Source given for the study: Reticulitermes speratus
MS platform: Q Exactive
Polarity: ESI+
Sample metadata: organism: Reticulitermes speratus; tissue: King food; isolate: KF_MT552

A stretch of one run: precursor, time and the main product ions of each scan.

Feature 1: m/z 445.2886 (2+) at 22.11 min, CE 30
557.7509; 5 | 516.6649; 5 |
389.2460; 6 | 359.0294; 14 |
350.5717; 4 | 321.8912; 5 |
281.6294; 5 | 211.1230; 5 |
203.1287; 6 | 177.1124; 27 |
168.9478; 5 | 155.0989; 7 |
149.1174; 6 | 145.8864; 5 |
145.4243; 5 | 133.0864; 70 |
131.0710; 8 | 124.0812; 14 |
115.0757; 5 | 109.1023; 5 |
102.0683; 6 | 101.0600; 5 |
91.5916; 18 | 89.0605; 100 |
87.0449; 10 | 80.0552; 17 |
73.0291; 6 | 69.0706; 5

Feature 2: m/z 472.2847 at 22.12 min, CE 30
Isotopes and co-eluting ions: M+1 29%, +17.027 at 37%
401.2837; 38 | 396.2041; 37 |
389.2504; 67 | 388.2988; 50 |
375.2186; 74 | 357.2098; 100 |
287.0103; 42 | 209.0065; 33 |
151.9772; 37 | 146.9743; 43 |
131.9872; 33 | 123.1173; 33 |
113.0612; 33 | 108.9589; 42 |
90.9483; 77 | 82.0518; 32 |
72.9379; 91 | 71.9303; 36 |
55.9352; 98

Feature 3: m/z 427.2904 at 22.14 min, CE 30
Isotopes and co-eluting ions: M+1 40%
427.2913; 8 | 361.2809; 5 |
179.0402; 5 | 162.0310; 17 |
161.0299; 100 | 133.0351; 3 |
123.0812; 3

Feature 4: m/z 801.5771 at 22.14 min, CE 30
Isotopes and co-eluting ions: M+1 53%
695.1846; 16 | 648.5491; 16 |
546.0463; 23 | 487.1138; 17 |
359.2475; 51 | 342.2404; 30 |
341.2379; 100 | 323.2243; 35 |
281.9850; 15 | 66.0161; 12

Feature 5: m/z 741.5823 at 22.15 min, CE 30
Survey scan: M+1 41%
643.8436; 16 | 630.5269; 20 |
629.5269; 20 | 598.7539; 15 |
555.0725; 16 | 450.4044; 15 |
402.2878; 52 | 401.2844; 100 |
341.3067; 30 | 285.7270; 14 |
225.2283; 17 | 173.0976; 15 |
173.0389; 18 | 166.8457; 13 |
140.8741; 13 | 139.0991; 14 |
76.9400; 12

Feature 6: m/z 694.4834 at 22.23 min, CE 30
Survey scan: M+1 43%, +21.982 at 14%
397.2406; 27 | 356.2627; 16 |
355.1922; 99 | 341.3053; 16 |
337.1815; 100 | 336.1757; 45 |
335.1687; 20 | 256.0748; 20 |
253.8323; 15 | 251.0730; 20 |
69.9152; 13

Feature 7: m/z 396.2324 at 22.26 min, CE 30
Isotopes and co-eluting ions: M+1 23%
355.1941; 100 | 337.1815; 96 |
184.0203; 35 | 109.1007; 46 |
95.0865; 36 | 92.0174; 32 |
76.9624; 27 | 59.9412; 27 |
59.9066; 27 | 57.0342; 30

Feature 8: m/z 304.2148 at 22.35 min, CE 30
199.1696; 8 | 112.1207; 8 |
111.1174; 100 | 69.0707; 27

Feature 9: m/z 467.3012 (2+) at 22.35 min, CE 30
679.3850; 5 | 458.3607; 6 |
342.2558; 6 | 341.2532; 7 |
244.8311; 6 | 223.4374; 5 |
221.1373; 12 | 199.1254; 7 |
198.5580; 4 | 177.1122; 27 |
167.6088; 4 | 155.0997; 8 |
134.0896; 5 | 133.0862; 83 |
131.0706; 6 | 124.0810; 14 |
113.9444; 4 | 109.1018; 4 |
102.0680; 12 | 91.9575; 4 |
91.5933; 17 | 89.0604; 100 |
87.0447; 15 | 80.0552; 8 |
73.0290; 14 | 71.0492; 5 |
65.3541; 4

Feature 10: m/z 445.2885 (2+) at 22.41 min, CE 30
606.7039; 6 | 602.6501; 5 |
449.0142; 5 | 389.2479; 7 |
361.2530; 14 | 360.0285; 6 |
359.0278; 11 | 241.5051; 5 |
203.1288; 10 | 177.1125; 21 |
160.0272; 5 | 155.0992; 7 |
149.1176; 5 | 146.0945; 7 |
133.0862; 74 | 124.0814; 7 |
123.0806; 6 | 112.9257; 5 |
111.1175; 6 | 102.0683; 9 |
95.0867; 6 | 91.5927; 20 |
89.0605; 100 | 87.0448; 12 |
86.7268; 4 | 81.0708; 5 |
80.0551; 11 | 73.0292; 10

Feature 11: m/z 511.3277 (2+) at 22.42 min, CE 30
523.4553; 14 | 436.4436; 12 |
248.1353; 12 | 233.4124; 14 |
177.1119; 28 | 172.3401; 11 |
159.9056; 14 | 133.0862; 70 |
123.0810; 14 | 102.3657; 11 |
102.0680; 21 | 91.5955; 16 |
91.5907; 20 | 89.0605; 100 |
87.0447; 18 | 79.8764; 10

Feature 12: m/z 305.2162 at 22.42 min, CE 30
199.1698; 7 | 112.1207; 19 |
111.1174; 100 | 70.0741; 3 |
69.0707; 29

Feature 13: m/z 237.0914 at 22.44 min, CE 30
219.1735; 4 | 201.1637; 4 |
195.0452; 10 | 179.1430; 12 |
177.0344; 7 | 174.0219; 6 |
167.0502; 10 | 161.1329; 9 |
159.1173; 4 | 159.0656; 4 |
156.0114; 5 | 152.9978; 99 |
149.0236; 27 | 148.9900; 8 |
146.9748; 5 | 134.9871; 32 |
131.0858; 5 | 130.9796; 11 |
129.9955; 4 | 125.0030; 100 |
113.9640; 6 | 111.9852; 8 |
111.0237; 6 | 106.9926; 34 |
97.0082; 31 | 88.9690; 6 |
87.0448; 5 | 59.0500; 4

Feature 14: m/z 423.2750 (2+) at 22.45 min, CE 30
399.0229; 14 | 251.0455; 21 |
219.9947; 14 | 216.2801; 13 |
177.1121; 26 | 154.6968; 13 |
153.0335; 13 | 149.0235; 28 |
146.9207; 14 | 133.0867; 76 |
102.0682; 25 | 101.0600; 13 |
91.5947; 33 | 91.5894; 20 |
89.0605; 100 | 76.1357; 11 |
73.0290; 15 | 71.0865; 18 |
68.6023; 12 | 61.1198; 11

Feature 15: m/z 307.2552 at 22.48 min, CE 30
224.9272; 3 | 201.1756; 6 |
200.1732; 5 | 199.1697; 3 |
113.1240; 23 | 112.1207; 77 |
111.1174; 100 | 71.0774; 4 |
70.0741; 15 | 69.0708; 38

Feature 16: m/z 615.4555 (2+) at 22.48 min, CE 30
895.4149; 16 | 465.5411; 20 |
284.5807; 14 | 177.1123; 34 |
133.0864; 68 | 91.5971; 26 |
91.5910; 64 | 89.0606; 100 |
87.0446; 21

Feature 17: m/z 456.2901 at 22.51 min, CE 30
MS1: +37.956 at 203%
385.6685; 66 | 355.1942; 100 |
270.8445; 67 | 123.1172; 64 |
70.8790; 52 | 56.0399; 40

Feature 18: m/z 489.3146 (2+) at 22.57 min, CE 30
791.5585; 6 | 520.9786; 6 |
429.2791; 12 | 402.2848; 6 |
401.2849; 10 | 310.0482; 6 |
295.2937; 6 | 221.1381; 6 |
199.1277; 6 | 181.1217; 6 |
181.0290; 15 | 177.1124; 22 |
163.0188; 15 | 146.0942; 7 |
134.0895; 5 | 133.0864; 60 |
124.0813; 6 | 121.1016; 5 |
115.8068; 7 | 115.0756; 5 |
113.9774; 5 | 111.0735; 6 |
102.4369; 6 | 102.0683; 6 |
91.5933; 18 | 89.0605; 100 |
87.0447; 13 | 80.0552; 10

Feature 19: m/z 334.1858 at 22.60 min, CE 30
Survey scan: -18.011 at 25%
271.8751; 47 | 254.0127; 42 |
250.9348; 100 | 232.9265; 71 |
194.9314; 37 | 155.0272; 39 |
149.0241; 58 | 127.0755; 38 |
115.0758; 57 | 113.0605; 77 |
111.0812; 45 | 109.0652; 85 |
107.0860; 42 | 101.0605; 91 |
97.0659; 59 | 95.0863; 60 |
89.0607; 53 | 73.0656; 45 |
69.0706; 40

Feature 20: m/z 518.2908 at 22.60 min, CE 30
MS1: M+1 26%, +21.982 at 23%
264.8765; 22 | 252.0295; 37 |
223.0491; 32 | 211.9703; 40 |
209.9828; 64 | 191.9719; 100 |
165.9926; 21 | 151.9782; 30 |
128.9641; 20 | 125.9617; 32 |
99.0447; 20 | 90.9486; 35 |
75.0068; 17 | 72.9379; 22 |
63.0529; 16 | 55.9353; 34

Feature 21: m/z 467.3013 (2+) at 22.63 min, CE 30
787.3162; 5 | 619.8555; 4 |
598.6163; 4 | 512.2169; 4 |
427.2907; 31 | 384.8933; 4 |
332.6887; 4 | 242.1104; 4 |
221.1392; 7 | 178.1154; 5 |
177.1125; 32 | 174.5438; 4 |
161.0299; 40 | 155.1001; 4 |
146.0948; 7 | 134.0896; 5 |
133.0863; 86 | 131.0706; 5 |
124.0813; 8 | 107.0711; 5 |
102.0681; 10 | 91.5924; 15 |
90.0637; 4 | 89.0606; 100 |
87.0447; 11 | 82.8837; 4 |
80.0552; 15 | 73.0290; 7

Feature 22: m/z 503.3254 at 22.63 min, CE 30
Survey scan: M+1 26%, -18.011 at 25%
443.2687; 14 | 401.2902; 9 |
398.2665; 8 | 397.2644; 9 |
395.2327; 4 | 383.2847; 12 |
360.2515; 15 | 359.2475; 45 |
342.3087; 7 | 342.2407; 27 |
341.3028; 23 | 341.2371; 100 |
324.2281; 5 | 323.2252; 33 |
254.0581; 4 | 233.0313; 7 |
196.9755; 15 | 194.9802; 19 |
178.0204; 8 | 177.0058; 4 |
159.0721; 3 | 131.0023; 5 |
69.9922; 4

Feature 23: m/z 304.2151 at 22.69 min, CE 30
199.1696; 8 | 112.1207; 9 |
111.1174; 100 | 69.0707; 27

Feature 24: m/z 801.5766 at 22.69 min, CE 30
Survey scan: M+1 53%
760.1328; 6 | 518.9910; 6 |
444.2752; 9 | 443.2679; 16 |
416.2745; 6 | 415.2736; 13 |
398.2708; 6 | 397.2651; 12 |
383.2825; 16 | 360.2516; 15 |
359.2478; 33 | 347.3005; 5 |
342.2403; 37 | 341.2364; 100 |
324.2247; 6 | 323.2237; 23 |
235.9762; 5 | 196.0311; 7 |
178.0193; 28 | 149.0117; 5 |
99.9739; 4 | 95.9707; 5

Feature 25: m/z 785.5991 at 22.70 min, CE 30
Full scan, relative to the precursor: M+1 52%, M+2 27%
667.5564; 11 | 666.5554; 16 |
665.5557; 12 | 469.1808; 4 |
429.2912; 16 | 428.2936; 27 |
427.2912; 35 | 401.2960; 16 |
400.2995; 36 | 399.2955; 42 |
363.2794; 8 | 362.2830; 12 |
361.2803; 19 | 341.3050; 8 |
275.2886; 4 | 248.1128; 4 |
163.0273; 10 | 162.0318; 22 |
161.0300; 100 | 153.8067; 4 |
97.0662; 4

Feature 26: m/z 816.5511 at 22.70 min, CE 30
766.6116; 17 | 524.3073; 17 |
460.2578; 75 | 433.2458; 56 |
415.2350; 38 | 397.2624; 17 |
359.2489; 36 | 357.2118; 29 |
342.3094; 17 | 341.3046; 74 |
341.2371; 100 | 323.2231; 27 |
247.0485; 17 | 237.1141; 23 |
233.0323; 18 | 192.0224; 14 |
78.0508; 11

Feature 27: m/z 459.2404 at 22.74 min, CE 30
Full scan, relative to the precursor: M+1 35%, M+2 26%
422.1322; 45 | 357.2083; 71 |
341.3063; 100 | 192.9814; 58 |
123.1177; 37 | 95.0858; 39 |
83.0864; 54 | 54.0035; 33

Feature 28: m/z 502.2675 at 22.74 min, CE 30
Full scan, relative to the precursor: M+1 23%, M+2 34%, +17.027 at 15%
359.2473; 27 | 342.3096; 19 |
341.3043; 71 | 341.2381; 61 |
316.1112; 9 | 285.3095; 9 |
277.0230; 10 | 247.0492; 15 |
237.1149; 18 | 233.0322; 26 |
231.0169; 15 | 212.9912; 17 |
195.0676; 12 | 194.9801; 100 |
191.0213; 11 | 176.9684; 9 |
166.9852; 10 | 150.9910; 14 |
134.9595; 9 | 109.0705; 7 |
95.0861; 13 | 85.1020; 8 |
58.9371; 7

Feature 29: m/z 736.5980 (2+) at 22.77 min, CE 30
415.2730; 9 | 379.2920; 10 |
378.7909; 48 | 378.2893; 100 |
341.3040; 3 | 341.2369; 7 |
245.6604; 6 | 245.1588; 26 |
223.0490; 4 | 112.0285; 6

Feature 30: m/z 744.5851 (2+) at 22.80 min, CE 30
507.2823; 13 | 505.2802; 9 |
489.2739; 10 | 487.2717; 13 |
486.2731; 9 | 433.2479; 19 |
432.2497; 11 | 431.2465; 61 |
430.2485; 27 | 415.2363; 11 |
413.2352; 25 | 412.2383; 7 |
386.2791; 7 | 385.7764; 7 |
375.2206; 13 | 357.2096; 36 |
356.2135; 10 | 342.3094; 18 |
341.3053; 100 | 339.1973; 7 |
267.2684; 22 | 252.6470; 10 |
241.0223; 7 | 238.0249; 10 |
137.1328; 7 | 123.1175; 13 |
111.1174; 9 | 109.1018; 18

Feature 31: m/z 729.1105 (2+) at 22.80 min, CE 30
473.3335; 9 | 459.3532; 4 |
456.3262; 4 | 455.3230; 10 |
418.3105; 5 | 417.3043; 8 |
402.2982; 4 | 401.2955; 20 |
400.2980; 32 | 399.2958; 86 |
371.8017; 8 | 371.3015; 46 |
370.8020; 74 | 370.3007; 100 |
361.2803; 13 | 342.3091; 6 |
341.3047; 22 | 267.2697; 7 |
238.1698; 14 | 237.6714; 30 |
237.1702; 59 | 209.0699; 4 |
208.0734; 4 | 207.0717; 25 |
123.1175; 6 | 111.1174; 4 |
109.1018; 11 | 104.0401; 12

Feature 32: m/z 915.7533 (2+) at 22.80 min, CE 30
415.2717; 6 | 379.2915; 12 |
378.7911; 48 | 378.2895; 100 |
341.3048; 4 | 341.2367; 4 |
245.6602; 5 | 245.1589; 16

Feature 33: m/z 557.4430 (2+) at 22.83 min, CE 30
415.2725; 15 | 379.2927; 10 |
378.7912; 56 | 378.2894; 100 |
359.2470; 4 | 342.2408; 3 |
341.3036; 6 | 341.2375; 11 |
323.2267; 3 | 254.1649; 3 |
245.6612; 10 | 245.1588; 42 |
223.0491; 8 | 149.0126; 4 |
112.0286; 11 | 109.1018; 4 |
95.0859; 4 | 91.5943; 5

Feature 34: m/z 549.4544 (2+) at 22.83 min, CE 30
631.9020; 8 | 485.8188; 9 |
422.8039; 10 | 417.3050; 8 |
401.2921; 12 | 400.2992; 39 |
399.2963; 100 | 399.2493; 11 |
371.3027; 18 | 370.8024; 37 |
370.2996; 51 | 361.2841; 10 |
341.3051; 18 | 239.0957; 16 |
237.6713; 30 | 237.1701; 43 |
208.0736; 9 | 207.0714; 40 |
177.1129; 14 | 133.0864; 14 |
104.0400; 19 | 97.1012; 10 |
95.0861; 19 | 91.5918; 13 |
89.0602; 19 | 85.1020; 17 |
83.0861; 9 | 81.0706; 12

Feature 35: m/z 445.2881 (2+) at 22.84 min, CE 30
659.1756; 5 | 221.1380; 6 |
209.9814; 5 | 203.1277; 8 |
195.3714; 4 | 177.1123; 33 |
169.0855; 4 | 164.6070; 4 |
155.1001; 8 | 152.8423; 4 |
133.0864; 70 | 131.0699; 7 |
124.0807; 8 | 122.1389; 5 |
113.0601; 4 | 110.3841; 4 |
110.1549; 4 | 104.6853; 5 |
102.0682; 13 | 95.2046; 5 |
91.5938; 17 | 90.3826; 5 |
89.0606; 100 | 87.0448; 14 |
84.7571; 4 | 80.0553; 11 |
73.0291; 6 | 69.0707; 6

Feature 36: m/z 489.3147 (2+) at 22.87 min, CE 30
880.5166; 7 | 774.3217; 7 |
430.2863; 13 | 429.2793; 49 |
402.2868; 9 | 401.2859; 41 |
341.3041; 9 | 223.0753; 8 |
199.1258; 12 | 182.9511; 39 |
181.9551; 8 | 181.0293; 56 |
177.1131; 28 | 163.0180; 44 |
162.0308; 7 | 153.0447; 6 |
141.0920; 6 | 134.0896; 6 |
133.0864; 77 | 124.0813; 15 |
102.0684; 10 | 97.0658; 6 |
91.5960; 12 | 91.5906; 12 |
89.0606; 100 | 87.0449; 7 |
80.0556; 10 | 73.0290; 6

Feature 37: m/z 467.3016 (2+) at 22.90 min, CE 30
670.7533; 4 | 487.3491; 4 |
427.2874; 15 | 421.7204; 4 |
394.0106; 4 | 341.3059; 4 |
283.1747; 4 | 278.1055; 4 |
221.1391; 9 | 199.1257; 7 |
186.1183; 4 | 177.1131; 29 |
169.0870; 4 | 165.1108; 4 |
161.0300; 23 | 149.1177; 6 |
134.0893; 6 | 133.0864; 66 |
131.0708; 5 | 124.0814; 8 |
119.5812; 4 | 113.0604; 4 |
102.0681; 13 | 91.5918; 9 |
89.0606; 100 | 87.0448; 12 |
80.0553; 10 | 73.0294; 7

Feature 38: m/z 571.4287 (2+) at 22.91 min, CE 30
624.1219; 12 | 339.2886; 12 |
314.1564; 12 | 277.6240; 9 |
189.7966; 10 | 177.1124; 28 |
164.8953; 10 | 133.0863; 85 |
124.0811; 10 | 97.1015; 12 |
91.5951; 34 | 91.5889; 16 |
89.0604; 100 | 85.1016; 11 |
80.0557; 10

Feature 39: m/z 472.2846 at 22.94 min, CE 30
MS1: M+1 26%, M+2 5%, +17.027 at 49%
375.2184; 67 | 357.2079; 100 |
256.0757; 42 | 151.9770; 78 |
146.9753; 48 | 115.9561; 39 |
109.1016; 39 | 108.9594; 46 |
90.9487; 58 | 72.9380; 70 |
71.9297; 45 | 55.9352; 81

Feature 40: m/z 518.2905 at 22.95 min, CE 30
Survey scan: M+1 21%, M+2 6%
375.2222; 9 | 370.1796; 12 |
357.2110; 21 | 341.3057; 25 |
336.1723; 11 | 256.0772; 9 |
252.0295; 17 | 242.0608; 9 |
211.9707; 28 | 209.9827; 46 |
192.9786; 13 | 191.9714; 100 |
163.9779; 15 | 162.9702; 9 |
160.9538; 13 | 153.9572; 9 |
151.9769; 31 | 146.9746; 13 |
131.9873; 8 | 129.9714; 13 |
125.9614; 28 | 123.9461; 10 |
108.9582; 10 | 107.9510; 18 |
90.9484; 24 | 72.9379; 19 |
71.9300; 12 | 55.9352; 25

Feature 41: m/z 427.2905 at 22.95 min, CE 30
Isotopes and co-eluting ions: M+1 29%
427.2908; 9 | 340.2130; 6 |
306.6958; 6 | 252.9450; 7 |
221.0884; 9 | 162.0316; 8 |
161.0297; 100 | 111.0816; 6 |
109.1019; 6 | 81.1168; 5 |
69.9428; 5 | 57.9441; 4 |
55.9018; 5

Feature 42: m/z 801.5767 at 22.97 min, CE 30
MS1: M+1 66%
773.1533; 15 | 443.2650; 15 |
397.2633; 16 | 360.2541; 19 |
359.2472; 36 | 342.2396; 33 |
341.2365; 100 | 323.2251; 20 |
146.8377; 12 | 74.0997; 11

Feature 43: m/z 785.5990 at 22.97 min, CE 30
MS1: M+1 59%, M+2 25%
555.2754; 36 | 427.2926; 36 |
400.2995; 35 | 399.2954; 67 |
205.8083; 28 | 161.0299; 100

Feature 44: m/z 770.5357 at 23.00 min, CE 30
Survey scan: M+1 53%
470.8259; 86 | 459.7936; 90 |
357.2077; 100 | 306.0973; 75 |
304.9226; 80 | 302.3152; 92 |
179.8047; 78

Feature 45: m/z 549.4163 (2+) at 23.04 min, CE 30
1049.6753; 11 | 752.3522; 11 |
704.8840; 14 | 688.7858; 12 |
349.9077; 10 | 239.0944; 15 |
233.4672; 8 | 225.0420; 14 |
177.1118; 20 | 161.9180; 8 |
152.3618; 9 | 137.8817; 9 |
136.6696; 9 | 133.0863; 66 |
118.4151; 9 | 117.0921; 8 |
93.1410; 9 | 91.5924; 26 |
89.0605; 100 | 87.0446; 14 |
85.1016; 10 | 76.4442; 9

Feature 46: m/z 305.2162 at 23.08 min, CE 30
199.1695; 7 | 112.1207; 19 |
111.1174; 100 | 70.0740; 4 |
69.0707; 30

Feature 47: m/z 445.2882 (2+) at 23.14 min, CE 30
751.7224; 5 | 649.5089; 5 |
578.4216; 5 | 448.1973; 5 |
359.0281; 9 | 203.1282; 7 |
177.1129; 20 | 169.0863; 5 |
155.0996; 6 | 146.0940; 7 |
139.1113; 6 | 133.0863; 57 |
124.0817; 5 | 111.1172; 8 |
109.1096; 5 | 102.5701; 5 |
102.5609; 5 | 102.0681; 19 |
101.0600; 7 | 99.0444; 5 |
91.5940; 10 | 91.0579; 5 |
89.0606; 100 | 87.0449; 11 |
80.0556; 6 | 73.0653; 4 |
73.0290; 7 | 69.0707; 5

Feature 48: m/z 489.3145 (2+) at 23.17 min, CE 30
722.2217; 6 | 429.2808; 12 |
411.9789; 6 | 401.2843; 14 |
347.7585; 5 | 263.7397; 5 |
207.7476; 6 | 204.3572; 5 |
191.7405; 5 | 181.0287; 11 |
177.8475; 5 | 177.1122; 23 |
163.0190; 8 | 155.0993; 8 |
133.0863; 84 | 124.0809; 7 |
123.0809; 8 | 102.0677; 12 |
101.0606; 5 | 97.0648; 8 |
91.5955; 13 | 91.5896; 8 |
90.0641; 7 | 89.0605; 100 |
87.0448; 16 | 80.0553; 10 |
73.0292; 8 | 72.1296; 5

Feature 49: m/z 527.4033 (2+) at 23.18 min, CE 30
830.6216; 9 | 787.8986; 10 |
578.7363; 8 | 434.0965; 13 |
434.0402; 18 | 422.8024; 33 |
339.2886; 9 | 246.4108; 9 |
229.1443; 9 | 177.1126; 33 |
133.0862; 65 | 124.0811; 10 |
123.1165; 10 | 110.3570; 9 |
109.1018; 13 | 98.5325; 7 |
91.5930; 20 | 90.0638; 8 |
89.0606; 100 | 86.1054; 8 |
85.1023; 16

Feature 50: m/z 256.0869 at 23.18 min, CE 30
240.2774; 16 | 239.1480; 21 |
203.1792; 17 | 186.9928; 37 |
174.0213; 69 | 163.9763; 58 |
156.0103; 27 | 151.4122; 10 |
148.9896; 19 | 146.9723; 21 |
146.9609; 60 | 145.9658; 35 |
140.3007; 12 | 131.9741; 46 |
130.9786; 54 | 128.9872; 13 |
128.9512; 100

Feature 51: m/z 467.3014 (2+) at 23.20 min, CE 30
422.5707; 4 | 384.5574; 5 |
283.1748; 6 | 221.1383; 9 |
199.1260; 5 | 177.1122; 28 |
164.1027; 4 | 155.0992; 5 |
149.1176; 6 | 134.0897; 4 |
133.0863; 81 | 131.6557; 3 |
131.0704; 7 | 124.0808; 13 |
122.8999; 3 | 107.0707; 5 |
102.0680; 12 | 99.0449; 5 |
91.5963; 7 | 91.5904; 7 |
89.0605; 100 | 87.0446; 12 |
80.0552; 13 | 73.0655; 4 |
73.0292; 5 | 70.5539; 3 |
69.6569; 3
